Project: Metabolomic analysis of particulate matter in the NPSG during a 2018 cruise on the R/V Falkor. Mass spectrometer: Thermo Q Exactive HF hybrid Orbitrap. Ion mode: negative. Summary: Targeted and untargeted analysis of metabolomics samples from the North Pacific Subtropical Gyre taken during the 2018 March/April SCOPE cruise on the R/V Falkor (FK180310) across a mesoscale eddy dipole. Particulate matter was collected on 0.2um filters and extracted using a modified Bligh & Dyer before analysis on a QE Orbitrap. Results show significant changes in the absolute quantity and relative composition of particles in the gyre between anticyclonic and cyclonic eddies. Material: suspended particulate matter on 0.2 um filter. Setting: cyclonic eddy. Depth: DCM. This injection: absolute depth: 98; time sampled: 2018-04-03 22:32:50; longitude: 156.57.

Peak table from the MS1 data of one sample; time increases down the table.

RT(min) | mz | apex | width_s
18.11 | 154.061 | 8.2e4 | 8
18.12 | 200.058 | 1.0e5 | 5
18.14 | 60.979 | 1.6e5 | 14
18.14 | 213.089 | 9.8e4 | 10
18.14 | 94.963 | 8.2e4 | 7
18.14 | 87.019 | 7.5e4 | 7
18.15 | 100.039 | 1.7e5 | 29
18.15 | 214.934 | 1.2e5 | 12
18.15 | 158.047 | 1.1e5 | 7
18.15 | 183.067 | 9.5e4 | 15
18.15 | 141.030 | 8.9e4 | 10
18.19 | 133.040 | 1.8e5 | 13
18.19 | 228.089 | 1.5e5 | 11
18.19 | 196.063 | 9.8e4 | 7
18.20 | 160.051 | 2.0e5 | 15
18.20 | 174.067 | 1.4e5 | 13
18.20 | 176.046 | 1.4e5 | 7
18.22 | 60.967 | 6.0e5 | 4
18.22 | 64.000 | 1.2e5 | 6
18.25 | 66.009 | 6.3e5 | 8
18.25 | 69.008 | 2.8e5 | 34
18.25 | 67.029 | 2.5e5 | 17
18.25 | 173.083 | 2.1e5 | 38
18.25 | 117.019 | 1.7e5 | 8
18.25 | 184.062 | 1.6e5 | 13
18.25 | 140.046 | 1.6e5 | 17
18.25 | 100.003 | 1.3e5 | 11
18.25 | 210.078 | 1.0e5 | 18
18.25 | 76.987 | 9.5e4 | 8
18.26 | 99.044 | 2.3e5 | 7
18.28 | 165.077 | 1.5e5 | 7
18.29 | 93.008 | 2.6e5 | 21
18.29 | 166.054 | 1.0e5 | 24
18.29 | 146.054 | 6.7e4 | 9
18.31 | 110.024 | 1.1e5 | 17
18.33 | 60.974 | 1.5e5 | 28
18.33 | 259.119 | 9.4e4 | 5
18.34 | 191.093 | 1.1e5 | 13
18.36 | 129.055 | 1.8e5 | 54
18.36 | 138.019 | 7.1e4 | 9
18.37 | 96.911 | 1.6e5 | 74
18.42 | 60.979 | 1.5e5 | 19
18.42 | 272.925 | 1.1e5 | 14
18.45 | 118.040 | 5.1e5 | 19
18.45 | 90.009 | 2.8e5 | 17
18.45 | 190.073 | 1.8e5 | 49
18.45 | 139.050 | 1.7e5 | 36
18.45 | 184.062 | 1.6e5 | 8
18.45 | 89.013 | 1.5e5 | 13
18.45 | 178.062 | 1.4e5 | 7
18.45 | 164.082 | 9.9e4 | 30
18.45 | 210.078 | 9.9e4 | 6
18.47 | 150.030 | 2.1e5 | 12
18.47 | 123.019 | 1.7e5 | 21
18.47 | 110.043 | 1.6e5 | 16
18.47 | 138.030 | 1.5e5 | 51
18.47 | 151.050 | 1.2e5 | 12
18.47 | 193.073 | 1.1e5 | 37
18.47 | 137.046 | 1.0e5 | 13
18.48 | 98.024 | 3.6e5 | 35
18.48 | 60.957 | 2.7e5 | 66
18.48 | 238.949 | 2.0e5 | 77
18.48 | 127.050 | 1.7e5 | 28
18.48 | 171.139 | 1.3e5 | 12
18.48 | 72.008 | 7.9e4 | 9
18.51 | 121.028 | 1.9e5 | 80
18.51 | 85.028 | 1.4e5 | 69
18.51 | 165.078 | 1.0e5 | 4
18.51 | 225.089 | 9.8e4 | 12
18.51 | 125.899 | 9.7e4 | 5
18.54 | 188.057 | 1.4e5 | 12
18.54 | 135.067 | 9.9e4 | 8
18.54 | 135.019 | 8.5e4 | 8
18.56 | 131.035 | 5.6e5 | 9
18.56 | 210.078 | 1.1e5 | 6
18.59 | 227.338 | 1.9e5 | 63
18.59 | 228.089 | 1.5e5 | 6
18.59 | 94.963 | 8.8e4 | 13
18.59 | 108.039 | 8.3e4 | 9
18.61 | 163.062 | 6.5e5 | 18
18.61 | 134.035 | 6.2e5 | 27
18.61 | 150.066 | 4.6e5 | 19
18.61 | 61.017 | 4.6e5 | 7
18.61 | 159.067 | 4.3e5 | 28
18.61 | 189.078 | 3.5e5 | 9
18.61 | 162.067 | 3.1e5 | 20
18.61 | 138.066 | 3.1e5 | 15
18.61 | 137.035 | 2.6e5 | 14
18.61 | 187.062 | 2.5e5 | 14
18.61 | 111.019 | 2.5e5 | 16
18.61 | 198.078 | 2.0e5 | 26
18.61 | 98.035 | 1.6e5 | 9
18.61 | 60.974 | 1.6e5 | 13
18.61 | 120.019 | 1.5e5 | 48
18.61 | 179.057 | 1.1e5 | 10
18.61 | 158.035 | 1.1e5 | 13
18.61 | 72.992 | 1.0e5 | 7
18.61 | 100.003 | 9.4e4 | 11
18.61 | 200.094 | 8.0e4 | 7
18.62 | 124.051 | 4.1e5 | 4
18.62 | 125.035 | 3.9e5 | 5
18.62 | 96.008 | 1.9e5 | 28
18.62 | 61.004 | 1.8e5 | 20
18.62 | 60.979 | 1.6e5 | 13
18.62 | 112.039 | 1.2e5 | 25
18.62 | 110.024 | 1.2e5 | 15
18.62 | 256.911 | 1.1e5 | 9
18.64 | 116.933 | 1.3e5 | 29
18.64 | 95.979 | 1.2e5 | 20
18.64 | 213.149 | 8.6e4 | 16
18.67 | 339.905 | 1.6e5 | 48
18.67 | 280.906 | 1.5e5 | 63
18.67 | 188.954 | 1.2e5 | 58
18.67 | 97.065 | 7.0e4 | 7
18.68 | 116.928 | 1.2e5 | 12
18.68 | 214.934 | 1.0e5 | 8
18.70 | 249.970 | 1.2e5 | 44
18.70 | 259.119 | 1.1e5 | 20
18.71 | 201.077 | 1.9e5 | 14
18.71 | 60.975 | 1.5e5 | 6
18.71 | 89.013 | 1.2e5 | 8
18.73 | 191.093 | 1.6e5 | 5
18.73 | 84.019 | 1.5e5 | 15
18.73 | 183.067 | 1.3e5 | 4
18.73 | 228.089 | 1.3e5 | 7
18.74 | 174.067 | 1.5e5 | 7
18.76 | 130.040 | 5.5e5 | 11
18.76 | 175.062 | 4.5e5 | 10
18.76 | 120.019 | 1.8e5 | 7
18.76 | 113.035 | 1.5e5 | 14
18.76 | 96.911 | 1.5e5 | 7
18.76 | 216.089 | 1.5e5 | 8
18.76 | 191.057 | 1.5e5 | 53
18.76 | 178.062 | 1.2e5 | 9
18.76 | 133.059 | 1.1e5 | 12
18.76 | 110.024 | 9.7e4 | 8
18.76 | 156.056 | 9.4e4 | 6
18.76 | 179.057 | 9.1e4 | 7
18.76 | 204.089 | 8.6e4 | 8
18.78 | 60.869 | 5.9e5 | 12
18.78 | 173.083 | 1.7e5 | 12
18.79 | 134.071 | 1.5e5 | 66
18.79 | 101.023 | 1.4e5 | 27
18.79 | 151.051 | 1.4e5 | 8
18.79 | 176.046 | 1.2e5 | 7
18.79 | 225.089 | 9.5e4 | 7
18.81 | 138.913 | 9.2e4 | 8
18.81 | 171.138 | 8.4e4 | 33
18.82 | 222.915 | 1.4e5 | 28
18.82 | 127.050 | 1.3e5 | 7
18.82 | 108.039 | 9.4e4 | 6
18.82 | 256.911 | 8.6e4 | 10
18.84 | 64.000 | 1.6e5 | 7
18.84 | 158.008 | 9.0e4 | 21
18.85 | 87.019 | 1.1e5 | 39
18.85 | 143.070 | 1.1e5 | 18
18.87 | 76.990 | 6.4e5 | 315
18.87 | 304.921 | 8.8e4 | 15
18.90 | 60.967 | 6.7e5 | 4
18.90 | 61.017 | 5.4e5 | 8
18.90 | 94.992 | 1.3e5 | 28
18.90 | 310.904 | 8.3e4 | 7
18.92 | 117.018 | 1.1e5 | 18
18.92 | 125.899 | 9.0e4 | 11
18.93 | 198.956 | 1.1e5 | 7
18.93 | 228.932 | 7.2e4 | 11
18.96 | 140.046 | 2.2e5 | 15
18.96 | 89.023 | 1.3e5 | 11
18.96 | 84.019 | 9.8e4 | 9
18.96 | 213.149 | 9.6e4 | 7
18.96 | 141.965 | 8.4e4 | 10
18.96 | 138.019 | 8.1e4 | 7
18.98 | 60.980 | 1.7e5 | 7
18.98 | 60.974 | 1.6e5 | 15
18.98 | 184.062 | 1.3e5 | 6
18.98 | 112.039 | 1.2e5 | 6
18.99 | 66.009 | 6.5e5 | 7
18.99 | 108.019 | 4.3e5 | 7
18.99 | 166.062 | 2.9e5 | 7
18.99 | 135.055 | 2.0e5 | 31
18.99 | 178.062 | 2.0e5 | 25
18.99 | 161.082 | 1.8e5 | 7
18.99 | 94.913 | 1.7e5 | 11
18.99 | 191.057 | 1.6e5 | 13
18.99 | 185.082 | 1.6e5 | 19
18.99 | 203.093 | 1.5e5 | 107
18.99 | 179.057 | 1.5e5 | 7
18.99 | 135.030 | 1.5e5 | 7
18.99 | 127.050 | 1.4e5 | 47
18.99 | 108.039 | 1.2e5 | 16
18.99 | 100.003 | 1.1e5 | 7
18.99 | 165.078 | 1.0e5 | 7
18.99 | 289.129 | 7.6e4 | 4
19.01 | 214.934 | 1.4e5 | 19
19.01 | 213.073 | 7.8e4 | 5
19.02 | 61.001 | 4.7e5 | 7
19.02 | 259.119 | 1.0e5 | 7
19.04 | 249.970 | 1.3e5 | 13
19.06 | 146.035 | 2.5e5 | 29
19.06 | 95.979 | 8.4e4 | 8
19.09 | 61.010 | 1.6e5 | 15
19.09 | 61.027 | 1.6e5 | 15
19.12 | 61.008 | 1.9e5 | 80
19.13 | 133.051 | 6.2e5 | 7
19.13 | 150.066 | 6.0e5 | 16
19.13 | 175.062 | 6.0e5 | 8
19.13 | 121.040 | 5.1e5 | 7
19.13 | 147.067 | 5.0e5 | 5
19.13 | 107.043 | 5.0e5 | 5
19.13 | 90.009 | 5.0e5 | 4
19.13 | 93.008 | 4.5e5 | 4
19.13 | 162.067 | 4.2e5 | 7
19.13 | 160.051 | 3.7e5 | 15
19.13 | 119.024 | 3.6e5 | 7
19.13 | 161.046 | 3.4e5 | 14
19.13 | 144.056 | 3.1e5 | 22
19.13 | 152.046 | 2.7e5 | 6
19.13 | 216.089 | 2.5e5 | 12
19.13 | 150.030 | 2.2e5 | 8
19.13 | 94.029 | 2.2e5 | 7
19.13 | 108.056 | 2.0e5 | 48
19.13 | 174.067 | 1.7e5 | 28
19.13 | 120.019 | 1.6e5 | 17
19.13 | 133.059 | 1.5e5 | 16
19.13 | 134.071 | 1.5e5 | 14
19.13 | 228.089 | 1.5e5 | 21
19.13 | 210.078 | 1.4e5 | 7
19.16 | 89.023 | 1.4e5 | 7
19.18 | 227.338 | 1.9e5 | 35
19.20 | 142.962 | 1.1e5 | 24
19.20 | 105.959 | 1.1e5 | 12
19.20 | 116.928 | 1.1e5 | 27
19.20 | 188.939 | 8.3e4 | 8
19.24 | 135.970 | 1.3e5 | 21
19.26 | 101.023 | 1.3e5 | 17
19.26 | 184.062 | 1.1e5 | 8
19.27 | 116.959 | 7.9e4 | 6
19.29 | 256.911 | 1.8e5 | 33
19.29 | 60.974 | 1.8e5 | 23
19.29 | 213.150 | 9.4e4 | 7
19.32 | 125.899 | 7.5e4 | 13
19.34 | 60.870 | 5.2e5 | 16
19.34 | 61.004 | 2.0e5 | 10
19.34 | 102.988 | 1.6e5 | 145
19.34 | 127.039 | 1.4e5 | 28
19.34 | 215.093 | 1.1e5 | 7
19.34 | 191.057 | 1.1e5 | 8
19.35 | 98.966 | 1.4e5 | 74
19.37 | 80.964 | 3.5e5 | 30
19.38 | 133.984 | 1.3e5 | 7
19.38 | 304.921 | 1.2e5 | 17
19.40 | 60.870 | 4.6e5 | 7
19.40 | 101.035 | 1.9e5 | 68
19.40 | 135.970 | 1.2e5 | 20
19.41 | 129.091 | 1.4e5 | 24
19.41 | 259.920 | 1.3e5 | 19
19.43 | 95.024 | 4.9e5 | 33
19.43 | 138.066 | 3.3e5 | 5
19.43 | 138.030 | 1.8e5 | 28
19.43 | 98.035 | 1.6e5 | 15
19.43 | 134.071 | 1.5e5 | 30
19.43 | 100.039 | 1.3e5 | 32
19.43 | 165.077 | 1.3e5 | 8
19.43 | 156.056 | 9.8e4 | 4
19.44 | 61.017 | 5.2e5 | 12
19.44 | 171.067 | 4.7e5 | 5
19.44 | 109.941 | 2.2e5 | 31
19.44 | 94.004 | 1.5e5 | 33
19.44 | 188.057 | 1.2e5 | 12
19.44 | 183.067 | 9.8e4 | 5
19.46 | 133.059 | 1.6e5 | 10
19.46 | 61.009 | 1.4e5 | 21
19.46 | 277.130 | 1.3e5 | 30
19.48 | 219.175 | 3.8e5 | 436
19.48 | 116.959 | 8.1e4 | 11
19.49 | 60.957 | 2.7e5 | 18
19.49 | 76.987 | 1.8e5 | 6
19.49 | 247.912 | 1.6e5 | 7
19.49 | 84.008 | 1.3e5 | 47
19.49 | 85.028 | 1.2e5 | 24
19.51 | 171.138 | 1.3e5 | 17
19.52 | 292.906 | 1.7e5 | 16
19.52 | 110.043 | 1.7e5 | 28
19.52 | 179.057 | 1.5e5 | 27
19.52 | 178.062 | 1.5e5 | 7
19.54 | 60.974 | 1.4e5 | 13
19.55 | 398.870 | 1.2e5 | 6
19.55 | 504.834 | 1.1e5 | 6
19.55 | 184.062 | 1.0e5 | 10
19.57 | 137.940 | 5.6e5 | 27
19.57 | 60.870 | 4.7e5 | 7
19.57 | 94.913 | 1.6e5 | 32
19.57 | 95.979 | 9.9e4 | 23
19.58 | 96.911 | 1.8e5 | 24
19.58 | 259.119 | 8.5e4 | 5
19.61 | 107.024 | 6.5e5 | 22
19.61 | 189.078 | 4.1e5 | 16
19.61 | 116.024 | 2.3e5 | 27
19.61 | 96.008 | 2.2e5 | 42
19.61 | 157.015 | 1.5e5 | 22
19.61 | 191.093 | 1.4e5 | 16
19.61 | 110.024 | 1.3e5 | 12
19.61 | 61.010 | 1.1e5 | 13
19.63 | 159.067 | 4.7e5 | 21
19.64 | 142.962 | 1.9e5 | 36
19.64 | 203.057 | 1.4e5 | 6
19.66 | 206.937 | 1.8e5 | 27
19.66 | 133.059 | 1.7e5 | 6
19.66 | 118.941 | 1.1e5 | 11
19.66 | 132.019 | 8.7e4 | 7
19.67 | 187.062 | 3.1e5 | 18
19.67 | 202.073 | 2.5e5 | 16
19.67 | 89.013 | 1.9e5 | 26
19.67 | 129.091 | 1.2e5 | 12
19.71 | 60.870 | 6.0e5 | 12
19.71 | 181.958 | 2.9e5 | 41
19.71 | 89.023 | 1.7e5 | 10
19.72 | 227.340 | 2.0e5 | 20
19.72 | 114.985 | 1.9e5 | 21
19.72 | 61.009 | 1.6e5 | 30
19.73 | 162.067 | 4.0e5 | 22
19.73 | 144.056 | 3.7e5 | 10
19.73 | 149.046 | 3.6e5 | 16
19.73 | 133.040 | 3.5e5 | 14
19.73 | 173.046 | 3.2e5 | 12
19.73 | 172.062 | 2.9e5 | 16
19.73 | 201.077 | 2.1e5 | 29
19.73 | 190.073 | 2.0e5 | 20
19.73 | 228.089 | 1.6e5 | 16
19.73 | 120.019 | 1.4e5 | 15
19.73 | 101.023 | 1.4e5 | 26
19.73 | 185.082 | 1.3e5 | 43
19.75 | 115.075 | 3.5e5 | 73
19.75 | 288.920 | 1.5e5 | 16
19.75 | 215.093 | 1.4e5 | 23
19.75 | 204.913 | 1.3e5 | 14
19.77 | 90.009 | 4.4e5 | 16
19.77 | 210.078 | 1.3e5 | 11
19.77 | 116.933 | 1.2e5 | 43
19.78 | 262.908 | 6.6e5 | 39
19.78 | 182.955 | 3.5e5 | 25
19.78 | 196.935 | 2.0e5 | 16
19.78 | 182.923 | 1.4e5 | 11
19.80 | 121.040 | 5.0e5 | 21
19.80 | 113.035 | 2.4e5 | 7
19.80 | 74.961 | 2.3e5 | 33
19.80 | 123.019 | 1.9e5 | 26
19.80 | 140.046 | 1.7e5 | 24
19.80 | 94.004 | 1.6e5 | 7
19.80 | 108.056 | 1.4e5 | 5
19.80 | 112.039 | 9.0e4 | 15
19.81 | 125.035 | 3.7e5 | 8
19.81 | 139.050 | 1.3e5 | 9
19.81 | 353.896 | 1.1e5 | 12
19.83 | 248.927 | 3.7e5 | 37
19.83 | 251.421 | 1.9e5 | 13
19.83 | 323.900 | 1.5e5 | 7
19.83 | 84.008 | 1.4e5 | 5
19.84 | 247.931 | 3.3e5 | 7
19.84 | 516.832 | 1.4e5 | 6
19.86 | 288.888 | 1.9e5 | 19
19.87 | 60.870 | 6.2e5 | 9
19.89 | 61.027 | 3.1e5 | 42
19.89 | 284.408 | 1.5e5 | 11
19.90 | 60.979 | 1.7e5 | 26
19.93 | 354.892 | 2.2e5 | 20
19.93 | 61.009 | 1.7e5 | 10
19.95 | 378.874 | 5.2e5 | 30
19.95 | 286.891 | 3.4e5 | 47
19.95 | 87.008 | 3.4e5 | 109
19.95 | 304.902 | 3.1e5 | 33
19.95 | 462.868 | 1.8e5 | 15
19.95 | 101.023 | 1.6e5 | 6
19.96 | 394.851 | 4.8e5 | 47
19.96 | 246.898 | 3.1e5 | 33
19.96 | 227.339 | 3.0e5 | 12
19.98 | 328.880 | 6.1e5 | 32
19.98 | 146.035 | 2.2e5 | 12
19.98 | 89.023 | 9.1e4 | 8
19.99 | 311.892 | 5.5e5 | 23
19.99 | 204.970 | 1.9e5 | 19
19.99 | 99.044 | 1.8e5 | 14
20.01 | 114.935 | 2.9e5 | 76
20.01 | 376.882 | 2.8e5 | 42
20.01 | 60.974 | 2.1e5 | 26
20.01 | 353.896 | 1.9e5 | 22
20.01 | 323.899 | 1.6e5 | 4
20.01 | 225.968 | 1.5e5 | 14
20.02 | 569.315 | 1.9e5 | 20
20.04 | 524.831 | 5.7e5 | 44
20.04 | 60.947 | 3.3e5 | 62
20.04 | 496.836 | 3.1e5 | 28
20.04 | 419.868 | 2.3e5 | 26
20.04 | 96.008 | 1.7e5 | 11
20.05 | 160.051 | 2.0e5 | 8
20.05 | 270.942 | 1.7e5 | 18
20.05 | 96.056 | 1.5e5 | 9
20.05 | 186.972 | 1.1e5 | 4
20.07 | 123.055 | 6.3e5 | 9
20.07 | 118.040 | 6.2e5 | 4
